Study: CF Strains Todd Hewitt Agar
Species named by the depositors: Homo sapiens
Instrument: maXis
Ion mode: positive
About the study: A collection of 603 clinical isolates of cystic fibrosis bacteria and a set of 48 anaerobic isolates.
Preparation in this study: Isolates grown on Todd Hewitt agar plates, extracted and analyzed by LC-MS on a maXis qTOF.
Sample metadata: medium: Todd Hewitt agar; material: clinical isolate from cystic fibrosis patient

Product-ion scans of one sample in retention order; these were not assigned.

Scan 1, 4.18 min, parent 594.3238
top (>70%): 594.327. high (30-70%): 481.244. mid (10-30%): 120.079,136.077,177.052,183.151,185.099,186.127,217.132,244.124,331.168,358.148,474.205,482.248.

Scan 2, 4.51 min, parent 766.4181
top (>70%): 473.274. mid (10-30%): 360.193,474.281,572.345,764.432. low (<10%): 229.145,230.111,245.109,247.074,296.190,324.184,361.195,473.346,639.372.

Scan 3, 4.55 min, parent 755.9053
top (>70%): 229.154,360.192,755.904. high (30-70%): 437.201,550.284. mid (10-30%): 169.134,230.154,263.140,361.195,409.206,444.233,526.816,551.288,607.306.

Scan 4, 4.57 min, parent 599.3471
top (>70%): 473.274. high (30-70%): 230.112. mid (10-30%): 279.168,296.191,331.159,342.180,376.224,395.264,397.241,412.245,430.231,474.280,475.285,572.348.

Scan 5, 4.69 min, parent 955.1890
top (>70%): 344.181. high (30-70%): 245.113,345.184. mid (10-30%): 328.176,472.246,497.281,568.101,583.325,653.354,906.445,916.945,926.488,927.493,949.531.

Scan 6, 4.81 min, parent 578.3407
top (>70%): 200.139,473.276. high (30-70%): 228.133,342.179. mid (10-30%): 120.082,126.055,132.101,183.113,279.172,295.188,343.189,376.222,474.280. low (<10%): 409.243.

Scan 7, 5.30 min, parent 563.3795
top (>70%): 563.379. mid (10-30%): 128.068,130.998,170.118,182.155,187.988,219.113,229.159,286.054,376.893,410.061,419.278,472.995,507.225.

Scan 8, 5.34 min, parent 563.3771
top (>70%): 563.377. mid (10-30%): 131.000,169.132,170.975,200.907,203.091,244.938,359.154,456.242,467.262,535.188,539.704,546.835,552.376.

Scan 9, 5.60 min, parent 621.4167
top (>70%): 621.418. mid (10-30%): 120.097,160.046,184.989,197.135,217.148,218.983,298.001,341.140,354.142,363.874,381.015,445.461,527.942.

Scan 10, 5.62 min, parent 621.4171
top (>70%): 621.415. mid (10-30%): 278.974,417.988,455.981,585.849. low (<10%): 102.072,282.972,283.046,391.205,410.854,496.669,520.990,530.901,539.994.

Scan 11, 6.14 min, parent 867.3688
top (>70%): 453.167. high (30-70%): 454.170. mid (10-30%): 455.164. low (<10%): 252.999,300.115,339.094,430.039,437.185,438.207,451.160,453.248,456.169,540.276,670.789.

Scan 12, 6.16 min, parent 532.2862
top (>70%): 437.193. high (30-70%): 438.197. mid (10-30%): 119.083,274.156,309.303,387.975,439.196. low (<10%): 111.046,116.071,183.151,198.981,281.142,359.235,513.182.
